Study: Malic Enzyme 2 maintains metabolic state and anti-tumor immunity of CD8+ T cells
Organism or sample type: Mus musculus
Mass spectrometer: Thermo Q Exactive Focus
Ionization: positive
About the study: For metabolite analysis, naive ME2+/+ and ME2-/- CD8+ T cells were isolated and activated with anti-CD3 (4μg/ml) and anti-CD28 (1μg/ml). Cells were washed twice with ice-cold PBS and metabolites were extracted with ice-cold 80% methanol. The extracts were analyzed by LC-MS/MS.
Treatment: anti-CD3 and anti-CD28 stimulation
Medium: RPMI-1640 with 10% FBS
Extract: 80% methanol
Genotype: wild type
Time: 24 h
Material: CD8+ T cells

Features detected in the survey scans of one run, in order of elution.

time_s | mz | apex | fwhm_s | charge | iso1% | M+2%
787 | 298.984 | 2.0e5 | 20 | - | - | -
787 | 377.024 | 1.4e5 | 33 | - | - | -
788 | 192.024 | 1.0e6 | 42 | - | - | -
788 | 383.041 | 2.9e5 | 19 | - | - | -
788 | 361.059 | 2.3e5 | 19 | - | - | -
788 | 81.521 | 1.2e5 | 62 | - | - | -
790 | 431.384 | 3.0e5 | 63 | - | - | -
790 | 405.023 | 1.7e5 | 12 | - | - | -
791 | 130.050 | 1.7e6 | 19 | - | - | -
791 | 143.082 | 3.0e5 | 10 | - | - | -
791 | 170.012 | 2.4e5 | 11 | - | - | -
791 | 338.163 | 2.0e5 | 124 | - | - | -
791 | 319.971 | 1.4e5 | 25 | - | - | -
792 | 231.182 | 1.8e5 | 12 | - | - | -
792 | 337.143 | 1.4e5 | 73 | - | - | -
792 | 324.217 | 1.3e5 | 60 | - | - | -
794 | 175.017 | 2.1e5 | 9 | - | - | -
794 | 142.117 | 1.2e5 | 26 | - | - | -
794 | 146.081 | 1.1e5 | 20 | - | - | -
795 | 158.012 | 2.4e6 | 19 | - | - | -
795 | 72.081 | 1.6e6 | 9 | - | - | -
796 | 374.037 | 1.1e6 | 38 | - | - | -
796 | 203.139 | 3.1e5 | 10 | - | - | -
796 | 390.011 | 1.5e5 | 34 | - | - | -
796 | 289.049 | 1.1e5 | 12 | - | - | -
798 | 141.113 | 1.2e6 | 34 | - | - | -
798 | 134.045 | 9.4e5 | 7 | - | - | -
798 | 76.076 | 4.8e5 | 15 | - | - | -
799 | 178.009 | 5.2e5 | 38 | - | - | -
799 | 565.054 | 2.0e5 | 32 | - | - | -
799 | 369.026 | 1.8e5 | 30 | - | - | -
799 | 231.097 | 1.5e5 | 9 | - | - | -
799 | 529.056 | 1.1e5 | 23 | - | - | -
802 | 110.027 | 1.3e6 | 8 | - | - | -
802 | 352.055 | 1.3e6 | 38 | - | - | -
802 | 92.016 | 1.5e5 | 8 | - | - | -
802 | 233.059 | 1.3e5 | 30 | - | - | -
803 | 130.050 | 1.8e6 | 5 | - | - | -
803 | 86.060 | 6.2e5 | 33 | - | - | -
803 | 155.129 | 4.9e5 | 24 | - | - | -
803 | 245.150 | 2.5e5 | 8 | - | - | -
803 | 368.029 | 1.3e5 | 36 | - | - | -
804 | 310.095 | 1.7e5 | 32 | - | - | -
804 | 347.044 | 1.7e5 | 31 | - | - | -
804 | 185.056 | 1.6e5 | 5 | - | - | -
805 | 543.072 | 2.1e5 | 37 | - | - | -
805 | 309.089 | 1.4e5 | 35 | - | - | -
807 | 127.098 | 9.5e5 | 31 | - | - | -
807 | 310.087 | 6.2e5 | 38 | - | - | -
807 | 247.140 | 2.1e5 | 6 | - | - | -
807 | 170.118 | 1.3e5 | 10 | - | - | -
807 | 125.071 | 1.1e5 | 119 | - | - | -
807 | 177.033 | 1.1e5 | 25 | - | - | -
808 | 90.055 | 2.2e6 | 6 | - | - | -
808 | 72.081 | 1.8e6 | 10 | - | - | -
808 | 171.149 | 1.0e6 | 6 | - | - | -
808 | 332.069 | 1.7e5 | 35 | - | - | -
808 | 170.021 | 1.6e5 | 24 | - | - | -
808 | 353.058 | 1.6e5 | 34 | - | - | -
809 | 309.094 | 1.4e6 | 38 | - | - | -
809 | 331.076 | 3.8e5 | 35 | - | - | -
809 | 154.047 | 2.7e5 | 24 | - | - | -
809 | 176.029 | 1.9e5 | 15 | - | - | -
809 | 375.040 | 1.4e5 | 30 | - | - | -
809 | 681.121 | 1.2e5 | 26 | - | - | -
809 | 341.027 | 1.2e5 | 30 | - | - | -
811 | 154.059 | 8.6e5 | 5 | - | - | -
811 | 170.033 | 6.4e5 | 8 | - | - | -
811 | 215.066 | 2.7e5 | 6 | - | - | -
811 | 179.048 | 2.7e5 | 30 | - | - | -
811 | 537.055 | 2.0e5 | 35 | - | - | -
811 | 134.081 | 1.9e5 | 8 | - | - | -
811 | 559.037 | 1.7e5 | 36 | - | - | -
811 | 188.023 | 1.6e5 | 11 | - | - | -
811 | 355.042 | 1.3e5 | 19 | - | - | -
811 | 91.058 | 1.1e5 | 5 | - | - | -
811 | 317.065 | 1.1e5 | 6 | - | - | -
812 | 133.074 | 5.2e5 | 6 | - | - | -
812 | 136.048 | 4.1e5 | 8 | - | - | -
812 | 149.064 | 3.8e5 | 41 | - | - | -
812 | 133.069 | 3.5e5 | 20 | - | - | -
812 | 263.146 | 3.0e5 | 8 | - | - | -
812 | 176.041 | 2.1e5 | 6 | - | - | -
812 | 199.990 | 2.0e5 | 38 | - | - | -
812 | 170.042 | 1.8e5 | 36 | - | - | -
812 | 213.018 | 1.3e5 | 36 | - | - | -
813 | 130.050 | 2.2e6 | 5 | - | - | -
813 | 171.149 | 1.0e6 | 5 | - | - | -
813 | 230.033 | 2.6e5 | 15 | - | - | -
813 | 249.016 | 1.5e5 | 44 | - | - | -
813 | 261.108 | 1.3e5 | 5 | - | - | -
813 | 268.010 | 1.2e5 | 27 | - | - | -
814 | 132.102 | 1.7e6 | 5 | 1 | 5 | -
814 | 158.165 | 1.3e6 | 77 | - | - | -
814 | 346.038 | 4.3e5 | 35 | - | - | -
814 | 107.090 | 2.4e5 | 15 | - | - | -
814 | 515.073 | 1.7e5 | 27 | - | - | -
814 | 280.162 | 1.4e5 | 103 | - | - | -
814 | 247.982 | 1.3e5 | 45 | - | - | -
814 | 332.077 | 1.1e5 | 10 | - | - | -
816 | 98.975 | 2.3e6 | 27 | - | - | -
816 | 120.066 | 1.6e6 | 6 | - | - | -
816 | 88.076 | 1.4e6 | 91 | - | - | -
816 | 169.058 | 9.9e5 | 22 | - | - | -
816 | 142.035 | 9.8e5 | 6 | - | - | -
816 | 227.034 | 3.9e5 | 42 | - | - | -
816 | 297.991 | 2.3e5 | 34 | - | - | -
816 | 493.091 | 1.2e5 | 32 | - | - | -
817 | 164.029 | 2.5e5 | 13 | - | - | -
817 | 166.052 | 2.2e5 | 96 | - | - | -
817 | 90.526 | 1.1e5 | 9 | - | - | -
818 | 203.139 | 1.0e6 | 6 | - | - | -
818 | 188.176 | 1.0e6 | 85 | - | - | -
818 | 146.092 | 9.2e5 | 5 | - | - | -
818 | 102.055 | 7.8e5 | 23 | - | - | -
818 | 74.060 | 6.1e5 | 22 | - | - | -
818 | 97.991 | 5.5e5 | 82 | - | - | -
818 | 199.039 | 3.4e5 | 47 | - | - | -
818 | 164.119 | 3.1e5 | 6 | - | - | -
818 | 139.018 | 2.2e5 | 37 | - | - | -
818 | 226.110 | 2.1e5 | 20 | - | - | -
818 | 244.094 | 2.1e5 | 5 | - | - | -
818 | 217.107 | 2.1e5 | 65 | - | - | -
818 | 159.168 | 1.8e5 | 35 | - | - | -
818 | 301.285 | 1.6e5 | 56 | - | - | -
818 | 175.108 | 1.3e5 | 9 | - | - | -
818 | 363.009 | 1.2e5 | 20 | - | - | -
820 | 72.081 | 1.9e6 | 10 | - | - | -
820 | 124.024 | 8.3e5 | 73 | - | - | -
820 | 102.091 | 7.8e5 | 8 | - | - | -
820 | 184.094 | 4.7e5 | 8 | - | - | -
820 | 85.028 | 4.4e5 | 8 | - | - | -
820 | 163.110 | 4.3e5 | 6 | - | - | -
820 | 195.123 | 4.1e5 | 173 | - | - | -
820 | 218.033 | 3.6e5 | 31 | - | - | -
820 | 187.945 | 2.9e5 | 58 | - | - | -
820 | 368.020 | 2.5e5 | 38 | - | - | -
820 | 151.096 | 2.2e5 | 183 | - | - | -
820 | 204.134 | 1.2e5 | 13 | - | - | -
820 | 183.061 | 1.2e5 | 29 | - | - | -
820 | 329.160 | 1.1e5 | 13 | - | - | -
821 | 103.039 | 2.1e6 | 5 | - | - | -
821 | 138.968 | 4.1e5 | 41 | - | - | -
821 | 143.995 | 4.1e5 | 55 | - | - | -
821 | 143.036 | 1.7e5 | 56 | - | - | -
821 | 184.003 | 1.3e5 | 22 | - | - | -
821 | 125.025 | 1.2e5 | 32 | - | - | -
822 | 380.148 | 3.3e5 | 8 | - | - | -
822 | 154.005 | 3.0e5 | 62 | - | - | -
822 | 100.076 | 2.2e5 | 21 | - | - | -
822 | 144.032 | 2.0e5 | 44 | - | - | -
822 | 182.092 | 1.9e5 | 8 | - | - | -
822 | 256.965 | 1.5e5 | 18 | - | - | -
822 | 280.162 | 1.4e5 | 25 | - | - | -
822 | 98.096 | 1.2e5 | 50 | - | - | -
823 | 141.005 | 8.1e5 | 57 | - | - | -
823 | 75.055 | 2.2e5 | 16 | - | - | -
823 | 200.176 | 2.0e5 | 66 | - | - | -
823 | 202.922 | 1.6e5 | 14 | - | - | -
823 | 141.998 | 1.6e5 | 36 | - | - | -
823 | 255.980 | 1.3e5 | 23 | - | - | -
823 | 216.063 | 1.2e5 | 18 | - | - | -
823 | 244.932 | 1.2e5 | 5 | - | - | -
823 | 162.005 | 1.1e5 | 32 | - | - | -
825 | 165.051 | 1.9e6 | 38 | 1 | 13 | -
825 | 158.165 | 1.6e6 | 9 | - | - | -
825 | 142.035 | 1.1e6 | 51 | - | - | -
825 | 127.098 | 6.4e5 | 13 | - | - | -
825 | 116.986 | 5.9e5 | 58 | - | - | -
825 | 144.102 | 4.1e5 | 7 | - | - | -
825 | 96.957 | 2.5e5 | 30 | - | - | -
825 | 217.107 | 2.0e5 | 7 | - | - | -
825 | 188.035 | 1.9e5 | 12 | - | - | -
825 | 196.097 | 1.8e5 | 5 | - | - | -
825 | 259.190 | 1.3e5 | 50 | - | - | -
825 | 232.013 | 1.2e5 | 20 | - | - | -
825 | 264.155 | 1.2e5 | 9 | - | - | -
825 | 386.124 | 1.2e5 | 53 | - | - | -
825 | 237.944 | 1.1e5 | 19 | - | - | -
826 | 72.081 | 2.0e6 | 24 | - | - | -
826 | 89.107 | 6.0e5 | 179 | - | - | -
826 | 158.996 | 5.2e5 | 63 | - | - | -
826 | 177.007 | 3.8e5 | 60 | - | - | -
826 | 185.103 | 1.4e5 | 5 | - | - | -
826 | 869.207 | 1.3e5 | 5 | - | - | -
826 | 324.217 | 1.3e5 | 16 | - | - | -
826 | 276.144 | 1.2e5 | 5 | - | - | -
826 | 81.521 | 1.1e5 | 12 | - | - | -
827 | 185.032 | 1.0e6 | 9 | - | - | -
827 | 259.943 | 1.4e5 | 8 | - | - | -
827 | 129.139 | 1.3e5 | 17 | - | - | -
827 | 193.971 | 1.2e5 | 9 | - | - | -
827 | 501.199 | 1.2e5 | 20 | - | - | -
827 | 196.918 | 1.1e5 | 31 | - | - | -
829 | 281.048 | 1.1e6 | 18 | - | - | -
829 | 129.066 | 7.4e5 | 8 | - | - | -
829 | 120.003 | 3.7e5 | 8 | - | - | -
829 | 280.092 | 3.2e5 | 21 | - | - | -
829 | 786.165 | 2.7e5 | 5 | - | - | -
829 | 254.975 | 2.4e5 | 16 | - | - | -
